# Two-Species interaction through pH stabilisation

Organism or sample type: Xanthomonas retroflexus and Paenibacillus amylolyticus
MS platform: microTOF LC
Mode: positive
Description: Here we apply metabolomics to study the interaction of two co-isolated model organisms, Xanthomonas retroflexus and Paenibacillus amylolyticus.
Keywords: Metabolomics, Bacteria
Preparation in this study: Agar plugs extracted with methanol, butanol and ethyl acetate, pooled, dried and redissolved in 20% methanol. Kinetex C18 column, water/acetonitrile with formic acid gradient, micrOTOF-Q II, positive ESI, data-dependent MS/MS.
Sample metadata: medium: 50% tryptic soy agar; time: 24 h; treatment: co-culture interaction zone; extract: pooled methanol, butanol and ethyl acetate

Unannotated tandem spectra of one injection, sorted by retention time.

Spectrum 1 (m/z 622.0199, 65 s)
mz = [125.9989, 269.9388, 287.9537, 289.9461, 290.9351, 329.9605, 331.9576, 349.9667, 351.9648, 373.9679, 393.9720, 394.9691, 413.9826, 415.9748, 455.9901, 457.9805, 475.9941, 477.9917, 478.9784, 540.0073, 541.0102, 558.0176]
I = [96, 129, 93, 113, 93, 110, 166, 105, 168, 78, 288, 83, 308, 166, 226, 81, 282, 447, 83, 999, 109, 378]

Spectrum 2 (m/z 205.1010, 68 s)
mz = [91.0620, 115.0622, 116.0641, 117.0661, 118.0730, 119.0749, 127.0606, 130.0717, 131.0777, 132.0872, 142.0721, 143.0789, 144.0862, 145.0871, 146.0669, 147.0708, 155.0662, 159.0979, 170.0653, 188.0778]
I = [111, 556, 69, 272, 999, 102, 33, 245, 49, 280, 322, 705, 415, 40, 652, 63, 35, 113, 225, 59]

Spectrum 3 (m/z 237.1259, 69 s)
mz = [103.0621, 120.0885, 121.0912, 166.0885]
I = [128, 999, 108, 53]

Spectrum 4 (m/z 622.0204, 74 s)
mz = [229.9268, 245.9383, 267.9458, 269.9409, 274.9386, 287.9541, 289.9504, 290.9323, 291.9458, 309.9561, 331.9583, 333.9629, 349.9609, 351.9602, 353.9573, 373.9716, 393.9702, 395.9670, 413.9796, 415.9754, 416.9641, 455.9877, 457.9855, 475.9930, 477.9873, 478.9795, 540.0035, 541.0057, 558.0137, 622.0297]
I = [13, 14, 20, 22, 24, 19, 14, 12, 10, 17, 29, 11, 18, 34, 16, 12, 63, 12, 32, 27, 14, 52, 11, 43, 55, 12, 180, 29, 64, 999]

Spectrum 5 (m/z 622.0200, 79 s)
mz = [125.9974, 204.9791, 243.9431, 245.9389, 247.9348, 248.9233, 250.9198, 267.9431, 269.9416, 274.9319, 287.9514, 289.9456, 290.9304, 291.9461, 309.9565, 311.9539, 329.9612, 331.9533, 333.9547, 349.9695, 351.9666, 353.9634, 373.9662, 391.9699, 393.9733, 395.9691, 413.9752, 415.9729, 455.9846, 457.9802, 475.9922, 477.9867, 540.0048, 541.0084, 558.0175, 622.0284]
I = [17, 11, 11, 15, 14, 9, 11, 11, 24, 16, 9, 30, 15, 12, 10, 12, 21, 49, 12, 11, 24, 10, 13, 10, 49, 15, 28, 36, 26, 9, 45, 72, 171, 23, 50, 999]

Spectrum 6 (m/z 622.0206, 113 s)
mz = [125.9993, 248.9759, 269.9435, 287.9505, 289.9483, 290.9350, 291.9458, 309.9593, 311.9488, 329.9604, 331.9595, 349.9673, 351.9609, 352.9490, 353.9643, 393.9720, 395.9665, 413.9813, 415.9706, 455.9903, 457.9887, 475.9963, 477.9904, 540.0056, 541.0041, 558.0141]
I = [62, 80, 102, 69, 115, 98, 48, 54, 64, 77, 191, 47, 179, 46, 62, 304, 66, 153, 145, 145, 56, 179, 415, 999, 105, 266]

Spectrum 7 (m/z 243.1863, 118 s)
mz = [95.0944, 102.0985, 103.0970, 121.1099, 123.1261, 128.1144, 184.1740]
I = [98, 999, 72, 68, 446, 67, 53]

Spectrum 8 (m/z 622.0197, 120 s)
mz = [245.9484, 267.9480, 269.9440, 274.9379, 287.9513, 289.9475, 290.9330, 311.9514, 331.9574, 351.9615, 352.9472, 353.9550, 373.9754, 391.9744, 393.9726, 395.9749, 413.9824, 415.9751, 455.9878, 457.9870, 475.9880, 477.9868, 478.9856, 540.0059, 541.0092, 558.0139, 559.0196]
I = [85, 102, 109, 56, 139, 120, 108, 106, 118, 154, 72, 74, 60, 67, 259, 63, 157, 149, 203, 54, 261, 343, 62, 999, 89, 320, 71]

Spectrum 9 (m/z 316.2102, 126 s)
mz = [102.0989, 103.1004, 114.0992, 115.0473, 123.1246, 128.1154, 159.1187, 160.1238]
I = [457, 40, 194, 87, 220, 59, 999, 45]

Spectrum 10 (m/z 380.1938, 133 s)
mz = [112.0941, 127.0924, 130.0557, 147.0839, 157.1154, 183.1311, 195.0818, 200.1573, 211.1449, 212.1086, 213.0946, 227.1185, 255.1152, 256.1214, 272.1406, 273.1422, 315.1810, 316.1834, 375.1823, 376.1854]
I = [80, 30, 121, 36, 49, 161, 50, 114, 40, 48, 133, 145, 210, 30, 999, 177, 565, 95, 381, 90]

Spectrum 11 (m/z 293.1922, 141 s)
mz = [99.0518, 101.0300, 102.0986, 123.1238, 128.1143, 145.0570, 202.1127, 203.1164, 228.1283]
I = [74, 46, 291, 181, 48, 566, 999, 155, 89]

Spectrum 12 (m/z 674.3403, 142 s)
mz = [147.0831, 227.1075, 233.1340, 244.1348, 245.1372, 261.1289, 268.1687, 407.1917, 504.2473]
I = [88, 35, 114, 999, 109, 69, 47, 46, 46]

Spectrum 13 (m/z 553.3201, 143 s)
mz = [130.0586, 147.0823, 183.1553, 197.1310, 211.1495, 212.1512, 227.1078, 244.1342, 245.1358, 310.2201, 343.1982]
I = [35, 155, 123, 33, 312, 40, 65, 999, 123, 41, 33]

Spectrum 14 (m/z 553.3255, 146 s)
mz = [147.0840, 183.1560, 211.1507, 227.1098, 244.1358, 245.1374]
I = [144, 101, 240, 61, 999, 86]

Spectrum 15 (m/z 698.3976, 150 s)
mz = [143.1255, 171.1179, 183.1547, 199.1147, 211.1491, 212.1529, 215.1435, 217.1233, 218.1271, 228.1734, 268.1692, 269.1725, 294.1849, 295.1883, 300.1570, 312.1956, 313.1982, 318.1688, 319.1728, 353.2546, 365.2201, 381.2501, 383.2322, 454.2966, 482.2949, 510.2910, 528.3003, 529.3066]
I = [59, 61, 403, 72, 557, 75, 96, 645, 62, 42, 234, 32, 184, 37, 69, 999, 164, 421, 70, 30, 71, 49, 138, 36, 74, 68, 216, 81]

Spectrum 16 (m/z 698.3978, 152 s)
mz = [129.1066, 143.1244, 171.1124, 183.1547, 184.1570, 199.1142, 211.1499, 212.1499, 215.1455, 217.1240, 218.1272, 226.1272, 228.1742, 268.1674, 269.1712, 284.1972, 294.1842, 295.1862, 300.1586, 312.1960, 313.1968, 318.1692, 319.1740, 339.2029, 365.2196, 381.2510, 383.2313, 384.2287, 454.3018, 482.2982, 510.2906, 528.3024, 529.3040]
I = [35, 33, 77, 401, 45, 67, 608, 65, 89, 598, 61, 58, 33, 292, 50, 37, 250, 42, 71, 999, 210, 456, 54, 55, 71, 64, 182, 45, 65, 82, 66, 246, 79]

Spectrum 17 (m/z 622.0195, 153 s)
mz = [120.0862, 127.0949, 129.1106, 155.0931, 171.0839, 186.9705, 189.0934, 211.1503, 217.1281, 226.1304, 244.1327, 247.9382, 267.9425, 269.9413, 285.9565, 287.9540, 289.9453, 290.9321, 291.9393, 309.9648, 311.9508, 329.9658, 331.9573, 342.1861, 349.9680, 351.9624, 393.9742, 413.9730, 415.9749, 455.9871, 457.9853, 475.9953, 477.9881, 540.0056, 541.0063, 558.0175]
I = [75, 162, 103, 108, 121, 89, 75, 109, 68, 87, 88, 87, 78, 115, 71, 144, 165, 111, 128, 86, 95, 70, 212, 72, 82, 138, 297, 183, 159, 229, 126, 259, 488, 999, 159, 408]

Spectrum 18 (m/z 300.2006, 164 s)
mz = [99.0522, 102.1000, 103.0993, 115.0491, 123.1258, 128.1133, 145.0564, 146.0640, 159.0738, 160.0755, 193.1452, 202.1133, 203.1187, 216.1290, 217.1316, 228.1326, 242.1464, 284.1898]
I = [127, 412, 40, 125, 266, 57, 594, 46, 251, 50, 132, 999, 105, 559, 113, 40, 47, 56]

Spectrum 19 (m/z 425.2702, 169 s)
mz = [116.0786, 120.0895, 169.1401, 170.1432, 183.1558, 184.1593, 197.1347, 198.1374, 211.1498, 212.1542, 215.1458, 241.1599, 310.2148, 312.1972]
I = [141, 32, 571, 62, 455, 58, 415, 55, 999, 109, 111, 30, 86, 76]

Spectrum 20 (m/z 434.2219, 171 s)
mz = [102.0993, 110.0801, 118.0760, 120.0884, 123.1254, 129.1098, 166.0695, 176.1232, 178.1400, 198.0309, 202.1133, 203.1151, 207.1544, 209.0899, 216.1301, 217.1386, 221.1455, 223.1594, 226.1249, 234.1314, 235.1257, 244.1315, 251.1568, 263.1436, 264.1477, 284.1895, 285.1902, 289.1696, 318.1768, 337.1560, 351.2524, 355.1638, 364.1778, 382.1873, 385.2703, 392.7642]
I = [234, 989, 180, 350, 275, 835, 307, 508, 115, 343, 829, 153, 290, 115, 110, 199, 192, 221, 495, 240, 190, 244, 310, 999, 188, 203, 130, 162, 147, 195, 157, 228, 133, 155, 115, 150]

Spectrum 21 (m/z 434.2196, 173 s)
mz = [102.0984, 110.0806, 120.0883, 123.1259, 129.1099, 166.0699, 173.1338, 176.1252, 188.0798, 202.1134, 207.1546, 209.0930, 217.1344, 221.1425, 223.1593, 224.1776, 226.1245, 233.1456, 235.1279, 244.1345, 245.1333, 251.1553, 263.1432, 264.1429, 284.1894, 289.1630, 302.1550, 311.1802, 318.1813, 319.1407, 337.1532, 351.2519, 355.1630, 364.1795, 382.1880, 419.2018]
I = [158, 880, 291, 128, 627, 133, 107, 343, 116, 496, 172, 96, 128, 178, 213, 89, 296, 116, 164, 232, 113, 311, 999, 142, 146, 217, 246, 111, 102, 91, 259, 159, 205, 104, 109, 89]

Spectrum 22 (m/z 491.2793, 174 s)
mz = [136.0829, 137.0857, 183.1547, 229.1604, 230.1626, 235.1489, 245.1345]
I = [355, 32, 31, 999, 154, 196, 81]

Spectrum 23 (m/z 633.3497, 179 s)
mz = [127.0949, 129.1100, 155.0888, 171.0836, 182.0883, 183.1546, 184.1568, 189.0926, 211.1494, 212.1472, 213.1281, 219.1166, 225.1310, 226.1261, 229.1488, 242.1531, 245.1349, 247.1145, 292.1325, 293.1209, 294.1241, 306.2182, 310.1435, 311.1464, 324.2286, 339.2045, 340.2028, 341.2477, 357.2110, 423.2260, 452.2904, 453.2813, 503.2549, 520.2772, 521.2824, 633.3577]
I = [94, 59, 54, 105, 92, 554, 78, 56, 999, 162, 54, 60, 84, 57, 59, 316, 74, 220, 697, 643, 107, 54, 633, 201, 188, 742, 148, 133, 71, 85, 284, 57, 131, 305, 136, 188]

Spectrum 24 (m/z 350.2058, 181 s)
mz = [99.0523, 101.0294, 102.0986, 115.0540, 120.0891, 123.1236, 143.1010, 145.0552, 146.0607, 159.0712, 202.1123, 203.1164, 216.1299, 217.1331, 227.1452, 228.1263, 242.1432, 245.1562, 324.2191, 325.2251]
I = [69, 50, 106, 59, 71, 106, 290, 441, 55, 194, 999, 154, 386, 75, 105, 107, 48, 112, 56, 38]

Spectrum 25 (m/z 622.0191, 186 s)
mz = [129.1060, 168.0060, 171.0881, 183.1497, 189.0926, 201.1240, 211.1472, 226.1243, 227.9272, 229.1579, 247.9384, 269.9411, 287.9520, 288.9304, 289.9484, 290.9374, 291.9464, 309.9525, 326.2052, 329.9633, 331.9595, 333.9548, 351.9636, 352.9512, 362.1805, 373.9676, 393.9731, 413.9795, 415.9721, 455.9899, 457.9792, 475.9955, 477.9897, 540.0063, 541.0070, 558.0187]
I = [112, 73, 126, 88, 91, 85, 145, 85, 76, 183, 78, 135, 101, 88, 122, 99, 82, 118, 184, 112, 236, 120, 108, 82, 83, 79, 345, 183, 187, 236, 71, 271, 377, 999, 130, 316]

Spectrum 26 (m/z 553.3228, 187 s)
mz = [155.1243, 200.1446, 228.1402, 229.1591, 230.1620, 326.2109, 327.2133]
I = [34, 228, 52, 788, 123, 999, 176]

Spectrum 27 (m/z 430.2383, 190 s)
mz = [99.0505, 102.1000, 115.0472, 123.1262, 159.0724, 216.1290, 217.1324, 242.1438, 430.2425]
I = [31, 32, 65, 41, 224, 999, 123, 65, 31]

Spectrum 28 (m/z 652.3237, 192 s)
mz = [127.0933, 136.0829, 143.1169, 171.0864, 183.1522, 211.1486, 212.1523, 226.1250, 229.1589, 233.1334, 261.1268, 279.1387, 280.1411, 356.1980, 374.2150, 442.1973, 471.2665, 539.2502]
I = [53, 170, 49, 48, 193, 341, 65, 60, 131, 104, 179, 999, 194, 58, 55, 85, 51, 43]

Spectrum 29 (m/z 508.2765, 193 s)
mz = [119.0579, 120.0881, 127.0936, 129.1100, 130.0943, 136.0834, 137.0837, 147.1189, 155.0895, 156.0924, 171.0873, 183.1559, 184.1593, 217.1392, 218.1425, 226.1599, 229.1596, 230.1634, 233.1345, 240.1754, 244.1721, 245.1421, 249.1636, 250.1638, 252.1391, 253.1400, 261.1284, 302.1685, 304.6950, 337.2269, 338.2286, 365.2214, 366.2257, 399.2098, 454.3022, 484.2939]
I = [43, 198, 85, 101, 50, 538, 53, 67, 513, 74, 52, 429, 45, 536, 112, 142, 999, 249, 200, 149, 685, 196, 187, 52, 237, 54, 175, 71, 90, 693, 151, 294, 75, 74, 56, 84]

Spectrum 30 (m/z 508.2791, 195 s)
mz = [119.0580, 120.0888, 127.0945, 129.1100, 130.0950, 136.0832, 137.0863, 147.1200, 155.0891, 156.0952, 183.1557, 184.1589, 211.1490, 217.1396, 218.1438, 224.1436, 226.1593, 229.1593, 233.1342, 234.1365, 240.1746, 244.1710, 245.1410, 252.1404, 253.1406, 261.1303, 268.1685, 301.1966, 302.1616, 304.6976, 337.2261, 338.2296, 365.2208, 366.2250, 399.2084, 484.2946]
I = [67, 160, 134, 114, 51, 613, 80, 110, 602, 52, 473, 62, 56, 820, 94, 58, 131, 243, 245, 51, 177, 893, 292, 402, 70, 187, 76, 58, 66, 95, 999, 188, 420, 98, 85, 109]

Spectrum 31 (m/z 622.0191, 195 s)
mz = [110.0785, 183.1492, 189.0982, 217.1295, 227.9323, 229.1548, 243.1399, 245.1351, 247.1171, 263.1449, 269.9432, 274.9352, 287.9522, 289.9448, 309.9542, 311.9574, 326.2058, 331.9629, 334.1838, 351.9635, 353.9563, 362.1829, 393.9713, 395.9648, 413.9813, 415.9766, 455.9879, 457.9794, 475.9949, 477.9899, 493.9993, 540.0067, 541.0065, 558.0179]
I = [93, 55, 59, 66, 47, 84, 48, 62, 88, 142, 123, 53, 81, 150, 71, 81, 49, 124, 55, 103, 47, 110, 270, 49, 180, 133, 192, 62, 221, 310, 51, 999, 126, 284]

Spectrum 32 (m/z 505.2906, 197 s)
mz = [119.0571, 120.0891, 127.0954, 129.1105, 130.0953, 136.0834, 147.1185, 155.0891, 183.1554, 211.1436, 217.1385, 218.1404, 226.1589, 227.1424, 229.1581, 233.1339, 240.1749, 244.1711, 245.1377, 252.1387, 261.1278, 268.1695, 269.1660, 285.1957, 301.1925, 302.1627, 304.6980, 337.2251, 338.2280, 365.2211, 366.2239, 399.2047, 408.1927, 434.2773, 454.3007, 484.2908]
I = [67, 176, 95, 61, 56, 415, 103, 571, 411, 49, 672, 68, 155, 49, 45, 253, 182, 894, 238, 328, 199, 50, 41, 47, 70, 59, 101, 999, 127, 451, 46, 80, 47, 45, 64, 119]

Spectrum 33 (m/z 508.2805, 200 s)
mz = [119.0588, 120.0887, 127.0930, 129.1102, 130.0939, 136.0828, 137.0863, 147.1205, 155.0882, 156.0907, 183.1542, 184.1591, 211.1475, 217.1385, 218.1427, 226.1587, 233.1347, 240.1743, 244.1707, 245.1411, 246.1393, 252.1376, 253.1409, 261.1284, 268.1695, 301.1908, 302.1599, 304.6967, 305.1995, 337.2277, 338.2296, 365.2216, 366.2240, 399.2076, 454.3029, 484.2939]
I = [54, 187, 84, 69, 59, 457, 87, 124, 461, 58, 520, 56, 96, 803, 106, 151, 296, 176, 982, 256, 60, 424, 71, 230, 73, 56, 58, 145, 80, 999, 162, 484, 109, 93, 85, 129]

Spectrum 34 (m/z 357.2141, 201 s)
mz = [99.0506, 102.0994, 115.0489, 123.1260, 143.1011, 145.0564, 146.0609, 159.0717, 193.1470, 202.1124, 203.1172, 216.1289, 217.1320, 227.1445, 228.1319, 242.1415, 245.1566, 302.1998, 324.2185]
I = [121, 72, 161, 146, 209, 311, 39, 497, 40, 738, 79, 999, 167, 47, 52, 79, 61, 46, 138]

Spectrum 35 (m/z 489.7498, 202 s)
mz = [118.0771, 123.1250, 129.1083, 136.0841, 143.1010, 159.0706, 184.1383, 198.0312, 201.1313, 202.1123, 203.1169, 216.1284, 217.1302, 228.1292, 229.1595, 245.1521, 250.1594, 284.1894, 284.6891, 285.1847, 291.1968, 312.7183, 313.2192, 318.1787, 341.2472, 342.7205, 343.2214, 343.7230, 355.7246, 401.2499, 402.2193, 416.2302, 449.7769, 459.2676, 485.2880, 486.2896]
I = [216, 305, 154, 72, 65, 170, 92, 305, 78, 770, 69, 999, 101, 63, 222, 200, 126, 188, 106, 280, 88, 255, 120, 315, 69, 250, 180, 105, 64, 175, 72, 89, 95, 62, 116, 97]

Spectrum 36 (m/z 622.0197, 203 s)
mz = [125.9980, 155.0876, 171.0862, 183.1542, 197.1347, 217.1408, 227.9292, 229.1574, 229.9298, 230.1589, 245.1337, 263.1396, 267.9453, 269.9426, 274.9374, 289.9469, 290.9353, 291.9421, 309.9579, 311.9522, 326.2101, 329.9613, 331.9541, 333.9510, 351.9695, 393.9721, 413.9765, 415.9746, 455.9883, 475.9924, 476.9889, 477.9875, 478.9871, 540.0056, 541.0054, 558.0186]
I = [86, 132, 104, 105, 89, 86, 83, 278, 80, 95, 116, 80, 82, 145, 80, 178, 101, 111, 80, 104, 464, 105, 350, 103, 91, 374, 198, 195, 224, 301, 78, 480, 91, 999, 93, 465]

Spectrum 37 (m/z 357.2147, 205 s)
mz = [99.0518, 102.0982, 115.0518, 123.1267, 143.1011, 145.0563, 156.1074, 159.0713, 197.1325, 202.1126, 203.1145, 216.1276, 217.1275, 227.1447, 228.1295, 242.1454, 245.1533, 324.2130]
I = [110, 115, 104, 85, 251, 199, 102, 283, 136, 628, 87, 999, 71, 43, 53, 38, 92, 118]

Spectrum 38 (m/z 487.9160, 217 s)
mz = [116.0789, 120.0887, 129.1095, 136.0817, 169.1398, 181.1328, 197.1318, 213.1240, 215.1269, 217.1379, 226.1577, 227.1099, 229.1557, 230.1561, 233.1185, 240.1390, 241.1272, 245.1334, 246.1350, 247.1489, 254.1510, 258.1509, 274.1598, 320.1656, 326.1847, 354.1489, 355.2007, 360.1910, 361.2174, 371.1929, 372.1753, 376.1748, 389.2034, 390.2007, 470.2722, 486.2422]
I = [999, 220, 558, 297, 196, 265, 111, 129, 105, 527, 661, 439, 300, 113, 135, 354, 131, 372, 120, 88, 88, 125, 96, 102, 145, 105, 125, 90, 120, 227, 110, 148, 187, 115, 100, 91]

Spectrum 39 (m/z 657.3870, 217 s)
mz = [171.1552, 197.1339, 199.1500, 263.1436, 264.1461, 360.1945, 361.1971]
I = [56, 40, 109, 492, 78, 999, 170]

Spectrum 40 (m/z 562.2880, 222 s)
mz = [120.0884, 129.1100, 136.0827, 166.0934, 169.1385, 181.1052, 197.1357, 209.0988, 213.1263, 216.1262, 217.1387, 226.1591, 244.1402, 245.1322, 261.1241, 263.1429, 264.1492, 274.1583, 292.1656, 303.1766, 317.1824, 320.1633, 326.1722, 327.1802, 355.2131, 360.1898, 361.2202, 371.2114, 373.2245, 389.2211, 489.2318, 502.2682, 508.2902, 518.2765, 536.2833, 537.2968]
I = [257, 172, 92, 56, 118, 52, 156, 145, 47, 67, 170, 288, 52, 191, 92, 999, 96, 65, 64, 84, 45, 47, 212, 43, 110, 43, 63, 59, 128, 129, 49, 43, 48, 78, 235, 64]
